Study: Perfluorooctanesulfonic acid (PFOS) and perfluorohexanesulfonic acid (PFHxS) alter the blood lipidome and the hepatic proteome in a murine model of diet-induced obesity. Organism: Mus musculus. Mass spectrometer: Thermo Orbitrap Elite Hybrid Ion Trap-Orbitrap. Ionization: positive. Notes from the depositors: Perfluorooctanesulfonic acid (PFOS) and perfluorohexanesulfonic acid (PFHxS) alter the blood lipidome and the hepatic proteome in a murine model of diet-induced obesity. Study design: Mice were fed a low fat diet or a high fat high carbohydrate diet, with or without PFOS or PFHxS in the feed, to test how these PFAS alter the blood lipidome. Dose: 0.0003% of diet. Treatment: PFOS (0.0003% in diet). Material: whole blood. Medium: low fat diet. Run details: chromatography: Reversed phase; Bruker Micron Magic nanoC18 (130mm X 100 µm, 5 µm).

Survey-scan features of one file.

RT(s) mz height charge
2071 791.474 8.6e2 -
2071 540.158 7.9e2 -
2071 459.096 7.1e2 -
2074 427.068 1.6e3 -
2074 479.261 1.3e3 -
2074 417.282 1.1e3 -
2074 369.168 8.1e2 -
2074 497.342 7.2e2 -
2074 590.424 7.2e2 -
2076 370.314 1.8e3 -
2076 564.089 1.3e3 -
2076 636.398 1.1e3 -
2076 443.083 1.1e3 -
2076 470.084 1.0e3 -
2076 376.724 8.7e2 -
2076 702.437 8.2e2 -
2076 499.145 8.2e2 -
2076 434.047 7.2e2 -
2078 561.109 1.6e4 1
2078 427.194 4.4e3 -
2078 404.961 2.1e3 -
2078 518.322 1.6e3 -
2078 474.076 1.3e3 -
2078 634.450 8.6e2 -
2078 605.135 7.6e2 -
2079 629.193 3.3e3 -
2079 501.085 2.9e3 -
2079 361.266 1.3e3 -
2079 471.077 9.4e2 -
2079 375.302 8.5e2 -
2079 678.476 8.1e2 -
2079 621.076 8.1e2 -
2081 417.049 7.4e3 1
2081 367.085 1.5e3 -
2081 363.214 1.3e3 -
2081 475.287 1.1e3 -
2081 530.138 9.9e2 -
2081 393.210 9.4e2 -
2081 558.170 9.3e2 -
2081 534.215 8.3e2 -
2083 504.118 1.6e4 1
2083 489.106 5.0e3 -
2083 625.245 1.4e3 -
2083 373.256 1.2e3 -
2083 375.841 1.1e3 -
2083 522.354 1.0e3 -
2083 441.104 1.0e3 -
2085 489.087 1.1e4 -
2085 611.247 2.2e3 1
2085 595.135 2.0e3 -
2085 375.828 1.5e3 -
2085 463.302 1.2e3 -
2085 376.688 1.2e3 -
2085 759.220 9.2e2 -
2085 532.117 8.6e2 -
2085 722.503 8.3e2 -
2085 395.081 7.6e2 -
2090 451.229 2.6e3 -
2090 369.124 1.1e3 -
2090 747.448 1.0e3 -
2090 545.114 1.0e3 -
2090 581.102 1.0e3 -
2090 500.312 9.3e2 -
2090 469.135 9.2e2 -
2090 437.235 8.3e2 -
2090 433.219 7.7e2 -
2092 628.192 6.5e3 -
2092 384.329 1.3e3 -
2092 434.882 1.2e3 -
2092 376.703 1.1e3 -
2092 605.498 8.1e2 -
2094 443.151 9.0e3 1
2094 350.145 6.7e3 -
2094 435.134 3.3e3 -
2094 387.088 2.2e3 -
2094 441.070 1.5e3 -
2094 439.230 1.5e3 -
2094 367.246 9.2e2 -
2094 699.929 8.9e2 -
2095 449.167 2.3e4 1
2095 596.135 9.8e2 -
2095 503.295 9.2e2 -
2095 376.716 8.6e2 -
2098 419.277 1.4e3 -
2098 375.822 1.1e3 -
2098 631.191 9.3e2 -
2098 504.344 7.2e2 -
2099 425.157 1.6e4 -
2099 389.170 1.1e3 -
2099 373.256 1.1e3 -
2099 742.493 1.0e3 -
2099 375.956 9.9e2 -
2099 524.274 8.2e2 -
2103 577.101 1.3e3 -
2103 375.791 1.1e3 -
2103 375.756 1.0e3 -
2103 376.555 1.0e3 -
2103 652.394 1.0e3 -
2105 532.112 3.3e3 1
2105 413.007 9.9e2 -
2105 375.748 9.0e2 -
2105 696.420 9.0e2 -
2105 375.899 7.3e2 -
2107 387.289 1.1e3 -
2107 491.085 1.0e3 -
2107 659.396 9.2e2 -
2107 350.987 8.8e2 -
2107 385.005 8.5e2 -
2107 660.907 7.3e2 -
2109 423.289 2.0e3 -
2109 448.099 1.2e3 -
2109 502.086 9.8e2 -
2109 406.350 9.1e2 -
2109 365.230 7.1e2 -
2111 539.165 8.9e2 -
2111 507.328 8.4e2 -
2111 697.360 7.2e2 -
2115 575.103 3.4e3 1
2115 564.125 1.4e3 -
2115 391.246 1.0e3 -
2115 674.405 9.5e2 -
2119 630.190 2.4e3 -
2119 375.962 1.1e3 -
2119 376.648 9.5e2 -
2119 680.424 9.5e2 -
2119 435.271 9.1e2 -
2119 376.656 9.1e2 -
2119 459.096 7.7e2 -
2119 381.296 7.6e2 -
2122 533.096 1.5e4 1
2122 551.106 4.3e3 1
2122 573.088 3.3e3 -
2122 365.284 2.6e3 -
2122 399.045 9.7e2 -
2122 479.297 7.1e2 -
2125 425.157 2.5e4 1
2125 374.098 3.7e3 -
2125 375.727 8.1e2 -
2125 396.068 7.5e2 -
2126 621.416 1.8e3 -
2126 376.604 1.2e3 -
2126 375.826 9.1e2 -
2126 565.123 7.7e2 -
2129 376.746 1.4e3 -
2129 546.486 1.2e3 -
2129 534.215 8.3e2 -
2129 599.266 7.6e2 -
2131 388.183 2.5e3 -
2131 475.037 9.5e2 -
2131 428.891 9.5e2 -
2131 711.144 8.8e2 -
2132 384.097 5.6e3 -
2132 449.286 9.8e2 -
2137 359.101 7.2e3 1
2137 381.084 1.2e3 -
2137 375.749 1.2e3 -
2137 395.168 1.0e3 -
2137 647.510 7.2e2 -
2137 677.916 7.1e2 -
2138 387.154 3.4e3 -
2138 441.163 1.5e3 -
2138 376.700 1.2e3 -
2141 375.929 1.2e3 -
2141 441.104 8.1e2 -
2143 532.112 2.8e3 1
2143 353.230 2.1e3 -
2143 443.112 1.1e3 -
2143 704.209 8.6e2 -
2143 808.582 8.1e2 -
2143 790.620 7.7e2 -
2144 359.070 2.3e3 -
2144 376.642 9.2e2 -
2144 461.212 8.6e2 -
2144 396.975 8.1e2 -
2144 608.987 7.7e2 -
2146 415.050 9.5e3 -
2146 375.935 1.6e3 -
2149 429.217 2.2e3 1
2150 376.738 1.4e3 -
2150 376.612 1.1e3 -
2150 353.267 8.6e2 -
2152 375.887 2.2e3 -
2152 376.629 2.0e3 -
2152 405.165 1.3e3 -
2152 603.333 9.9e2 -
2152 397.836 8.5e2 -
2154 730.456 1.3e3 -
2154 647.359 1.3e3 -
2154 691.384 1.0e3 -
2154 376.906 9.8e2 -
2154 375.679 9.2e2 -
2154 375.637 8.8e2 -
2156 375.865 3.1e3 -
2156 375.820 1.9e3 -
2156 375.693 1.3e3 -
2156 376.593 1.2e3 -
2156 375.931 9.4e2 -
2156 398.554 8.8e2 -
2156 375.613 7.5e2 -
2159 358.249 2.5e4 1
